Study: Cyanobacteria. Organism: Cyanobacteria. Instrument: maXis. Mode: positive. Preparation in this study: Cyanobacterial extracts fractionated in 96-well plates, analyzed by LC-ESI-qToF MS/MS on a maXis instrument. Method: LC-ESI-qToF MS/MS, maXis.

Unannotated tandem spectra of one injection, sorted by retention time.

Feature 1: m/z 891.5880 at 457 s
<peaks>
226.9482;340
237.1385;366
275.7131;330
367.1371;335
411.2560;303
454.1759;392
789.2087;335
878.8481;298
881.8834;351
887.5977;999
888.5047;340
888.6064;785
889.4064;408
889.8603;523
</peaks>

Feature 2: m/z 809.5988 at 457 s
<peaks>
145.0697;676
155.1117;779
165.1290;999
244.1437;676
248.2001;705
471.1494;720
486.9617;882
496.9071;676
497.1980;735
690.2157;779
697.4398;867
796.1458;691
802.9272;764
807.2586;764
</peaks>

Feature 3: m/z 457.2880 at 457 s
<peaks>
91.0534;422
109.1040;513
141.0892;467
147.1169;541
273.1349;477
294.1002;541
337.9207;422
390.2408;532
414.7345;431
454.2226;422
454.2582;449
454.8167;449
455.0756;999
455.7807;467
</peaks>

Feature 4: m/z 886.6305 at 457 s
<peaks>
219.1717;837
233.1882;689
257.1275;716
279.1176;770
353.8435;797
373.1447;729
383.0953;891
401.1057;662
454.1759;662
537.7725;662
556.1203;689
597.3481;702
625.2413;999
882.4781;864
</peaks>

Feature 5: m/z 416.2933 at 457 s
<peaks>
175.0092;909
188.1102;999
228.1592;963
241.0531;854
269.2640;818
277.0598;963
347.2516;945
364.6927;854
369.7002;945
373.1908;818
375.6903;854
393.6571;890
413.3090;927
414.2705;836
</peaks>

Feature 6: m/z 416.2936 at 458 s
<peaks>
145.1055;456
175.0195;431
233.0733;431
250.0941;423
293.1278;495
335.2475;463
345.0479;447
361.2568;479
399.6961;495
407.6953;431
413.2249;591
413.3182;456
413.7684;999
414.2819;679
</peaks>

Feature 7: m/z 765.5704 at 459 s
<peaks>
288.9295;590
298.0381;554
454.2263;578
473.2333;662
480.1207;566
480.3824;578
492.8876;903
523.2404;626
661.3361;831
676.1174;542
691.5070;710
761.5526;999
763.4166;578
763.4725;662
</peaks>

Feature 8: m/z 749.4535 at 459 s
<peaks>
97.0575;407
133.0922;584
139.0844;686
183.1720;466
239.1746;415
367.2852;432
373.1981;423
378.0931;423
393.2499;407
441.2422;999
445.0556;415
683.4341;398
704.6638;398
746.2148;635
</peaks>

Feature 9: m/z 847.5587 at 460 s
<peaks>
143.0460;848
226.9577;980
227.1227;905
273.1836;848
323.1790;999
347.2100;943
383.0976;848
480.2684;943
502.1727;886
504.2711;848
595.1987;867
813.2903;961
837.5515;924
845.8605;867
</peaks>

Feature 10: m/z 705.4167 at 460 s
<peaks>
106.0733;790
142.9365;924
149.0905;716
158.9672;850
191.1603;746
222.1412;716
363.1238;760
461.1448;746
491.1992;835
555.1823;880
585.4207;790
586.4323;999
694.3563;835
703.4648;969
</peaks>

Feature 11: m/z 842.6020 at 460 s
<peaks>
108.0461;564
143.0889;532
147.0758;543
172.0749;619
179.1136;532
210.0763;521
211.1057;912
219.1746;738
237.1226;619
393.1706;586
630.6873;619
818.3156;554
838.4689;999
840.4561;651
</peaks>

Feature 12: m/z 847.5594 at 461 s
<peaks>
226.9507;316
394.2686;255
441.9494;247
542.3549;247
660.6652;264
698.4847;225
781.5158;233
807.9865;225
843.5641;999
844.3419;372
844.5678;783
845.4813;316
845.5499;286
845.6057;290
</peaks>

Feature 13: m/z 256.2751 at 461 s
<peaks>
98.9707;643
116.1064;660
129.0680;785
133.0783;660
143.0818;767
170.2055;696
190.1765;785
193.0527;678
205.9857;767
215.2045;999
231.0418;643
232.7360;946
243.0560;839
</peaks>

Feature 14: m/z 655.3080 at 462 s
<peaks>
191.0778;511
349.0985;519
465.2254;582
491.2047;826
501.2170;920
508.2120;692
519.2316;551
520.2361;803
538.2449;590
539.2250;944
553.2271;598
554.2491;574
653.1372;999
653.4057;606
</peaks>

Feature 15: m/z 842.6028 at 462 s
<peaks>
105.0672;703
167.1013;641
219.1755;850
233.1875;986
350.8951;678
367.2638;678
403.9542;629
428.2499;604
462.3938;604
509.7162;678
537.2453;629
739.8180;629
838.4790;999
840.4872;629
</peaks>

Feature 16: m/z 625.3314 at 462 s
<peaks>
465.2225;134
479.2405;405
480.2458;423
492.2469;142
493.2524;163
494.2531;176
523.2319;149
537.2499;163
551.2581;190
552.2707;999
553.2736;459
554.2800;131
565.2780;741
566.2812;247
</peaks>

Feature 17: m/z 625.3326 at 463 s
<peaks>
479.2426;503
480.2470;316
493.2566;174
533.2571;107
537.2468;203
551.2560;183
552.2709;999
553.2721;343
554.2694;130
565.2805;625
566.2836;385
567.2781;117
593.2731;107
623.2060;188
</peaks>

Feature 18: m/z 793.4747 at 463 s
<peaks>
233.0641;408
255.1617;416
295.0595;441
339.2862;408
414.2921;458
446.1209;433
633.3451;400
702.2299;400
716.8353;433
721.5089;982
723.5409;999
773.3361;550
790.5889;441
791.5294;450
</peaks>

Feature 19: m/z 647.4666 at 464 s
<peaks>
183.0615;746
186.1008;760
263.1361;718
321.6818;788
574.2516;901
575.2560;774
595.2379;718
628.3159;816
633.2945;718
643.8506;830
645.1907;887
645.2841;788
645.3721;858
645.4660;999
</peaks>

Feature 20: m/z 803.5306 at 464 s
<peaks>
129.9854;753
177.1154;676
226.9489;692
411.9619;676
453.6620;937
513.2317;722
540.9238;676
553.3051;937
577.3593;876
621.1492;753
704.4045;707
705.3186;692
796.3297;692
799.5504;999
</peaks>

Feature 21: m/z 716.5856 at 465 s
<peaks>
133.0803;597
155.0652;623
158.0552;649
167.0653;999
222.9697;623
242.9257;597
456.1325;713
520.8436;636
534.6191;701
542.2048;687
567.6541;623
675.3203;895
677.2043;687
708.7903;753
</peaks>

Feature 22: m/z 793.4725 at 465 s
<peaks>
163.0907;822
181.1572;708
197.1280;619
226.9538;683
245.1893;619
294.0587;619
387.1912;619
468.2929;645
472.0734;708
556.2272;658
673.4918;733
721.5093;999
722.5073;708
723.5116;645
</peaks>

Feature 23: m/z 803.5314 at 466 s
<peaks>
109.0706;320
139.0257;320
216.0668;320
229.0827;333
238.1414;333
421.7917;340
460.1669;340
503.1682;426
547.7917;400
584.4155;340
696.6925;400
712.2547;373
799.5408;999
800.5306;333
</peaks>

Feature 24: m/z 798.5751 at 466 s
<peaks>
117.0714;435
181.1064;443
211.1103;878
219.1691;798
306.0627;435
347.2214;459
363.2151;492
410.1663;443
777.4373;435
794.4465;798
794.5513;532
795.4412;757
796.4499;492
796.5478;999
</peaks>

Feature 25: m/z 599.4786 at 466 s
<peaks>
151.0436;223
155.1040;233
193.0804;238
273.6971;320
310.1641;228
434.7616;218
473.1725;223
576.2649;223
579.3313;223
582.4829;262
583.2469;228
596.3915;228
597.2709;999
597.3893;223
</peaks>

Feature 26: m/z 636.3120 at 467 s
<peaks>
226.9444;259
446.2432;249
474.2441;335
477.2291;321
478.2340;321
491.2004;277
501.2262;567
503.2154;270
519.2465;335
535.2538;553
618.2762;622
620.3004;491
633.4506;999
634.4576;512
</peaks>

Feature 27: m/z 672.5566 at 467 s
<peaks>
130.0786;189
133.0848;401
177.1080;290
513.1060;192
624.7843;202
637.2029;283
655.4966;999
656.5020;476
658.5142;260
669.1946;368
669.2637;411
669.4207;209
670.2619;209
670.3401;351
</peaks>

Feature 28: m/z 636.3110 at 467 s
<peaks>
491.2172;200
491.2584;143
492.2110;159
501.2234;138
502.2360;222
503.2469;184
518.2562;182
535.2549;305
536.2647;266
547.2305;135
618.2665;250
620.2835;181
633.4533;999
634.4571;704
</peaks>

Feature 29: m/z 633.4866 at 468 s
<peaks>
417.2144;287
473.2324;283
477.2326;261
478.2244;339
491.2039;514
501.2277;844
502.2408;472
518.2460;733
524.2639;270
535.2613;999
536.2529;313
565.7169;257
592.2995;300
618.2646;270
</peaks>

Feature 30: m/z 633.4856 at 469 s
<peaks>
475.2604;488
477.2342;494
487.1854;379
491.2093;549
501.2223;412
518.2390;472
519.2497;455
535.2560;807
577.2806;428
605.2711;390
618.2733;999
619.2578;466
629.5023;735
</peaks>

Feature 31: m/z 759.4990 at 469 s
<peaks>
139.0352;630
139.0907;642
184.0810;630
200.9554;654
226.9483;999
240.0743;642
251.1245;986
257.2645;606
392.1380;606
401.1725;618
640.7900;606
749.9223;713
755.7917;606
757.2210;773
</peaks>

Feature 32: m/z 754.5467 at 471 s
<peaks>
133.0853;708
169.0780;696
219.1686;721
228.1048;670
367.2737;645
412.3703;696
447.1581;733
547.7500;645
599.1340;759
642.8671;645
689.5510;670
751.3927;961
751.5146;999
752.5257;948
</peaks>

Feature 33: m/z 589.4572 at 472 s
<peaks>
69.0491;436
175.1301;698
197.0974;398
320.2201;413
411.3676;999
452.5480;390
454.0862;390
527.1812;436
560.5402;421
569.4672;511
574.3983;503
587.2168;796
587.3719;526
587.4846;706
</peaks>

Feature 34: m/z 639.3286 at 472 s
<peaks>
465.2217;216
487.2092;170
501.2271;279
502.2292;272
503.2390;135
520.2735;114
530.2531;186
546.2482;239
547.2515;309
548.2524;135
620.2848;999
621.2902;499
637.3003;146
637.4263;167
</peaks>

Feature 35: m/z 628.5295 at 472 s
<peaks>
119.0849;485
232.8789;448
278.0973;439
296.1273;514
329.3036;654
329.3411;476
393.2657;448
477.1945;476
564.4439;448
565.7545;458
588.9182;458
603.3944;504
611.4789;999
625.2145;458
</peaks>

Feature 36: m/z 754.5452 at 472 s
<peaks>
89.0738;310
133.0819;540
157.0834;310
200.1013;339
359.2175;287
445.1815;293
447.1448;287
535.3560;276
655.3223;276
750.4996;356
751.2740;333
751.5002;999
752.3068;356
752.5350;471
</peaks>

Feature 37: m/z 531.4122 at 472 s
<peaks>
55.0712;637
177.0713;538
205.1042;593
251.0960;538
275.1050;527
324.1175;571
339.0847;571
461.1709;725
470.1340;571
507.7324;538
510.2514;582
528.7315;560
529.2972;670
529.3690;999
</peaks>

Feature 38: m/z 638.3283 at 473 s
<peaks>
465.2285;190
487.2129;104
501.2262;293
502.2290;161
503.2427;165
504.2470;113
520.2694;83
530.2521;88
546.2466;183
547.2539;207
548.2549;81
620.2840;999
621.2885;370
622.2900;115
</peaks>

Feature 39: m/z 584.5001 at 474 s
<peaks>
119.0849;170
133.0820;227
150.0595;191
177.1072;483
226.9460;230
285.2781;155
371.2244;152
373.2557;191
535.4021;185
567.4421;999
568.4426;394
581.3995;256
582.2382;233
582.4213;188
</peaks>

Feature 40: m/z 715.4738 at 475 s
<peaks>
116.0679;874
139.0854;981
144.0883;963
153.0979;857
297.1591;874
405.1273;839
409.0492;928
421.0687;910
498.0206;857
526.6512;857
651.4438;874
703.8661;963
711.2428;999
713.2045;892
</peaks>

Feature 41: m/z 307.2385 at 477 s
<peaks>
121.1155;279
144.0859;272
179.0686;272
180.0821;258
185.0110;265
235.1655;374
249.1759;421
251.2442;285
253.1533;401
272.8813;252
281.1125;299
292.1473;285
305.1576;999
305.2034;272
</peaks>

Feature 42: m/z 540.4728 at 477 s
<peaks>
95.8962;158
151.1048;132
177.1082;194
224.1364;155
265.1647;135
279.2037;140
299.0973;132
310.1957;148
327.2009;207
329.2957;160
520.7394;137
523.4207;999
524.4240;181
525.4308;155
</peaks>

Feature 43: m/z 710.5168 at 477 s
<peaks>
97.0739;902
133.0641;505
177.0475;514
189.0475;582
211.1163;505
283.1082;505
403.1789;514
407.1690;524
676.5057;601
707.1615;699
707.4936;835
708.2021;601
708.4832;999
708.5523;592
</peaks>

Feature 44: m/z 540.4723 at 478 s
<peaks>
133.0823;283
141.1624;162
143.0820;136
210.1141;170
218.8758;185
327.1998;294
365.1487;141
404.8873;139
433.1823;153
463.2550;202
480.5440;147
489.7983;141
523.4213;999
524.4291;355
</peaks>

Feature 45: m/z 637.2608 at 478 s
<peaks>
221.0572;247
420.2322;324
477.2190;262
505.1834;471
510.2265;447
515.2103;351
533.2117;270
546.2382;432
550.2198;999
551.2238;335
563.2200;401
579.2029;251
620.2881;324
633.4304;255
</peaks>

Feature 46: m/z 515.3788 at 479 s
<peaks>
94.9340;936
105.0734;999
205.0929;745
232.1264;777
244.0876;809
245.1895;777
258.1015;761
304.1370;856
371.1556;745
443.2355;888
457.6518;761
481.3035;777
513.2709;841
513.3831;888
</peaks>

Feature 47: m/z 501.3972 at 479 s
<peaks>
105.0703;713
182.0801;729
279.1140;809
289.1141;999
300.0689;761
356.8635;713
366.2943;841
444.1704;777
452.8098;777
461.0174;745
489.7278;841
498.2742;745
499.3204;825
499.5767;793
</peaks>

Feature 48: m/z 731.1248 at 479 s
<peaks>
131.0863;171
288.0720;204
324.0533;462
333.0208;999
334.0289;227
335.0195;830
336.0244;281
337.0170;347
360.0307;566
362.0293;378
364.0260;239
603.4323;163
729.1044;244
729.4083;190
</peaks>

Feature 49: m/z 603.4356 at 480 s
<peaks>
157.0861;431
186.1228;999
215.1378;495
244.1250;541
292.0898;467
299.2525;440
302.7089;559
321.2791;458
408.3832;458
424.9047;440
505.3589;513
547.2169;578
577.2263;449
601.3694;586
</peaks>

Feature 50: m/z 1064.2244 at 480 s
<peaks>
333.0236;125
335.0182;143
360.0335;680
361.0356;123
362.0303;999
363.0354;89
364.0283;175
729.0989;239
730.0957;103
731.0900;412
732.0949;163
733.0864;379
734.0908;199
735.0791;118
</peaks>

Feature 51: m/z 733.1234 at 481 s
<peaks>
261.0681;142
326.0519;142
333.0214;257
335.0188;249
337.0141;303
360.0352;448
361.0364;147
362.0309;470
363.0399;118
712.3658;127
729.0974;120
730.0902;129
730.5331;153
731.0882;999
</peaks>

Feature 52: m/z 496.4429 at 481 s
<peaks>
133.0869;339
134.0884;192
153.0661;192
178.1097;207
283.1733;302
341.1516;245
405.8252;219
455.3043;215
467.2821;192
479.3912;859
480.3967;437
490.2215;215
494.3129;283
494.5655;999
</peaks>

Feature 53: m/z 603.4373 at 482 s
<peaks>
144.0837;578
158.9676;578
161.0521;578
169.0601;578
184.1189;657
255.1261;749
255.1779;605
269.1268;631
340.2149;644
420.0651;605
453.1584;749
557.3959;788
596.2638;710
601.3986;999
</peaks>

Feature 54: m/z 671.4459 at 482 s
<peaks>
128.0685;422
134.9749;414
179.1034;398
219.1351;422
378.1516;398
378.1903;439
521.2216;422
534.2612;479
552.2128;414
639.2043;487
646.2684;414
669.2012;585
669.2712;723
669.4139;999
</peaks>

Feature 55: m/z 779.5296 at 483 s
<peaks>
104.9960;317
200.0734;294
231.1300;294
263.0623;389
333.1951;528
469.2791;999
568.1341;305
728.9998;339
742.4147;305
760.4257;322
764.3966;305
775.4697;416
776.2034;350
777.1940;383
</peaks>

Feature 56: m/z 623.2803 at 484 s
<peaks>
433.2301;98
477.2281;315
478.2343;142
491.2061;860
492.2071;352
501.2262;160
519.2400;102
520.2515;87
536.2403;999
537.2397;374
563.2272;258
564.2325;140
620.4393;88
621.2684;99
</peaks>

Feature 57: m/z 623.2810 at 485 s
<peaks>
446.2398;106
477.2238;323
478.2299;98
491.2057;975
492.2071;344
493.2123;99
501.2245;140
502.2327;200
519.2357;103
536.2390;999
537.2411;392
551.2631;115
563.2258;230
564.2304;167
</peaks>

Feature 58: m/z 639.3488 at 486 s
<peaks>
465.2253;104
479.2409;338
480.2497;211
533.2494;117
537.2414;150
550.2548;102
551.2607;336
552.2698;999
553.2710;358
554.2737;110
565.2776;242
566.2809;152
579.2917;454
580.2946;451
</peaks>

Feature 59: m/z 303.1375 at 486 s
<peaks>
112.0713;56
129.0880;60
223.0985;69
236.1031;56
237.1066;59
238.1089;76
243.0770;56
250.1100;131
251.1155;999
252.1186;84
259.2305;48
289.1171;56
301.1299;131
301.1700;49
</peaks>

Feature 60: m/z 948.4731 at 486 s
<peaks>
226.9542;629
563.6620;503
623.2458;724
640.5355;401
673.2889;999
747.3137;433
848.3442;511
849.3174;511
886.4087;629
887.4199;606
916.4058;732
930.4092;968
931.4092;417
932.4249;621
</peaks>

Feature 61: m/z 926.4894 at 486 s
<peaks>
197.0185;649
299.1349;749
409.1977;774
434.2873;908
508.2039;658
613.3140;624
708.3258;783
725.3362;649
794.3278;824
876.4012;716
877.4023;741
894.4116;749
922.0034;916
923.0036;999
</peaks>

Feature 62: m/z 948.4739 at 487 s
<peaks>
195.0650;386
226.9522;427
259.1022;372
624.2494;413
657.3320;400
747.3208;606
783.9632;372
786.3334;503
848.3325;889
886.4244;641
930.4193;999
931.4025;448
932.4171;778
946.4583;489
</peaks>

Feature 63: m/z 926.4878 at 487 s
<peaks>
154.1203;496
359.1649;759
553.2351;491
663.3207;403
707.3298;450
756.2702;514
876.4032;496
880.4525;485
894.4323;421
908.4426;526
909.4435;438
910.4310;426
922.0077;999
923.0132;508
</peaks>

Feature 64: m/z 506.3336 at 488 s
<peaks>
135.0505;94
140.0762;98
239.1398;94
256.0868;113
263.0384;100
364.1057;113
368.7308;113
375.1331;98
416.1846;105
420.2752;94
446.2825;999
447.2862;279
473.2488;121
498.7119;102
</peaks>

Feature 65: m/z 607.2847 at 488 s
<peaks>
445.2414;79
446.2504;132
475.2080;249
489.2149;70
492.2436;75
501.2267;120
502.2355;149
503.2419;71
534.2155;109
547.2289;999
548.2359;401
549.2354;109
604.4055;71
605.2298;85
</peaks>

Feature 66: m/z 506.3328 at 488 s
<peaks>
241.0923;100
357.1368;100
384.1729;94
405.2065;98
405.6593;96
446.2865;999
447.2901;356
451.7343;100
452.3183;102
476.1765;100
487.1663;126
499.7442;94
503.2981;149
504.3301;104
</peaks>

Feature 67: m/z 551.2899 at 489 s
<peaks>
150.9968;259
206.1396;280
311.1842;280
449.2336;347
461.2259;280
463.2110;316
477.2216;280
504.2436;269
522.2322;398
523.2686;554
533.2562;435
534.2489;347
549.2404;999
549.3614;305
</peaks>

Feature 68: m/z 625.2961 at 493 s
<peaks>
451.2130;822
452.2181;442
465.2269;662
466.2320;515
493.2584;512
503.2381;474
521.2509;682
522.2574;467
538.2537;999
539.2597;450
565.2403;989
566.2495;647
623.2520;962
623.3647;432
</peaks>

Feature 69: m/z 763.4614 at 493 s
<peaks>
130.9996;562
228.0238;624
260.1232;562
301.2837;574
334.2755;674
475.3141;574
492.8852;587
523.7280;649
694.4257;599
712.8080;711
727.8392;674
748.4086;999
761.4683;612
761.5244;574
</peaks>

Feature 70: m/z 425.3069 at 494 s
<peaks>
283.2626;289
301.1409;630
309.1524;295
350.1170;300
356.9126;312
357.2586;375
362.7303;289
366.3039;300
372.6912;347
390.2173;300
406.0699;358
422.2948;393
423.2747;999
423.7842;439
</peaks>

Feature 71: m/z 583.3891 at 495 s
<peaks>
106.0756;999
111.0418;861
150.0475;740
247.0444;740
311.9161;827
343.1802;827
419.2294;879
428.8771;740
490.1864;792
506.3035;844
531.1238;740
532.8361;947
573.5599;879
581.7012;827
</peaks>

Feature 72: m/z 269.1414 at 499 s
<peaks>
158.9618;82
189.0940;109
195.0916;94
202.0996;116
203.1072;114
217.1184;116
229.0782;100
239.1171;865
240.1287;124
251.1169;999
251.1934;107
260.1249;706
261.1213;122
267.1774;99
</peaks>

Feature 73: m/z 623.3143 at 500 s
<peaks>
476.2335;789
504.2113;509
504.2439;573
513.2204;509
531.2449;687
537.2375;573
541.2178;496
549.2474;999
550.2596;623
559.2379;534
577.2565;598
606.2741;592
620.4445;509
621.2750;674
</peaks>

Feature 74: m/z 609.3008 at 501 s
<peaks>
421.2680;485
477.2249;764
485.2401;632
486.2293;720
503.2375;713
505.2477;455
531.2363;757
532.2422;558
549.2526;514
550.2625;801
559.2379;566
560.2338;632
591.2582;529
607.4131;999
</peaks>

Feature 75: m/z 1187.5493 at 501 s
<peaks>
158.9645;72
226.9470;113
236.1488;69
303.2309;78
537.2464;999
538.2507;595
539.2717;119
539.3594;67
540.2493;69
820.3656;82
1098.2426;70
1144.1976;72
1152.3312;72
1183.2084;76
</peaks>

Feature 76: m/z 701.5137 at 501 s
<peaks>
123.0019;569
147.0874;569
179.0548;582
263.0775;645
288.9272;607
345.2580;658
351.1034;607
399.1200;582
491.2781;746
493.3138;607
683.7084;582
699.2191;999
699.3888;746
699.4629;860
</peaks>

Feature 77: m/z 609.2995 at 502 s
<peaks>
256.1418;482
269.1231;390
284.1457;380
422.2467;401
550.2546;396
559.2312;497
577.2369;416
590.2037;999
591.2568;796
592.2003;852
606.2610;537
606.3786;512
607.2508;487
607.3515;385
</peaks>

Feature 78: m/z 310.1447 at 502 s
<peaks>
214.1053;108
215.1112;169
227.0884;96
228.0826;94
229.0887;94
229.1294;111
242.1137;97
250.1157;96
251.1161;999
252.1024;207
264.1046;229
266.1277;108
273.1150;424
282.1204;106
</peaks>

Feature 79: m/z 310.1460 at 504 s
<peaks>
223.0993;49
229.0872;57
229.1221;55
236.0936;79
237.1121;84
242.1114;86
244.1070;68
250.1086;171
251.1169;999
252.1142;95
265.1174;44
273.1123;335
282.1143;49
287.1006;52
</peaks>

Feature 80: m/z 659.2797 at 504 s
<peaks>
180.0500;103
447.2585;149
497.2321;206
513.1944;123
519.2405;999
520.2410;402
536.2427;157
537.2426;109
541.2219;684
542.2197;244
586.2178;105
634.3120;101
657.3687;105
657.4537;576
</peaks>

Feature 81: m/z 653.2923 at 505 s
<peaks>
474.2372;101
481.2318;134
493.2188;113
507.2004;228
508.2357;106
536.2258;131
537.2411;145
552.2346;999
553.2367;325
554.2366;95
563.2266;103
579.2208;267
580.2280;111
609.2643;127
</peaks>

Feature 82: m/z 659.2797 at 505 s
<peaks>
491.2367;120
497.2267;130
501.2277;109
513.1827;181
519.2368;999
520.2375;345
536.2328;131
541.2171;662
542.2259;308
569.2121;143
575.1902;112
637.2656;121
657.3679;150
657.4542;655
</peaks>

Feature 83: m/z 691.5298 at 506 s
<peaks>
126.0961;681
138.0908;757
195.1016;999
227.0597;772
283.0911;878
367.1703;696
377.1374;696
395.2214;696
452.1581;742
497.2875;711
548.4529;727
576.1325;757
649.1846;832
689.4991;696
</peaks>

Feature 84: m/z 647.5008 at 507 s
<peaks>
113.0154;391
374.3789;391
489.2383;421
518.2298;819
522.2251;556
533.2438;443
535.2449;428
546.2188;999
550.2496;391
552.2083;563
612.7382;458
628.2965;413
640.2701;383
644.3640;669
</peaks>

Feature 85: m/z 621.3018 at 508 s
<peaks>
475.2135;405
476.2126;182
487.2126;115
491.2455;72
492.2033;71
501.2272;130
502.2311;251
503.2407;116
547.2316;999
548.2372;498
549.2436;154
550.2434;69
619.2571;215
619.4366;182
</peaks>

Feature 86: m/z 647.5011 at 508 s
<peaks>
360.0582;363
389.2419;388
399.1959;339
518.2268;515
531.2968;333
545.2191;394
546.2200;999
550.2180;975
601.1713;321
621.2660;327
625.7835;369
628.2870;375
632.2927;345
644.2531;369
</peaks>

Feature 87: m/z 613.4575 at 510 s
<peaks>
133.0806;775
158.9683;820
176.1111;745
226.9758;701
272.8975;745
298.9490;775
304.2338;805
342.2436;730
407.2690;686
408.6801;999
416.7260;820
466.3051;775
489.1899;715
603.2814;894
</peaks>

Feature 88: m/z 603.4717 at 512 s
<peaks>
145.0597;567
226.0082;629
265.1641;666
335.6554;604
346.3057;604
349.0891;653
423.1414;802
430.9062;604
521.3657;653
524.2737;691
560.4265;691
565.2535;962
601.2775;876
601.3594;999
</peaks>

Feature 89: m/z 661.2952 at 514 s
<peaks>
493.2454;466
499.2462;395
515.2473;502
516.2586;599
521.2484;599
522.2535;444
543.2397;999
544.2343;382
571.2339;440
617.2775;906
657.4506;768
658.4576;599
659.2887;857
659.4614;515
</peaks>

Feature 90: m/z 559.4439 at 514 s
<peaks>
154.9928;637
158.9977;680
226.9441;782
246.8567;637
262.2687;666
286.1069;637
288.9291;811
295.9461;637
356.9200;637
461.2666;680
527.3418;652
542.3976;695
557.3324;999
557.8253;709
</peaks>

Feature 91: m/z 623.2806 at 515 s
<peaks>
226.9494;306
491.2093;537
501.2274;377
502.2292;435
503.1978;299
519.2411;622
521.2440;448
536.2379;999
537.2426;251
538.2446;292
605.2426;275
619.4485;357
620.4119;262
621.2698;571
</peaks>
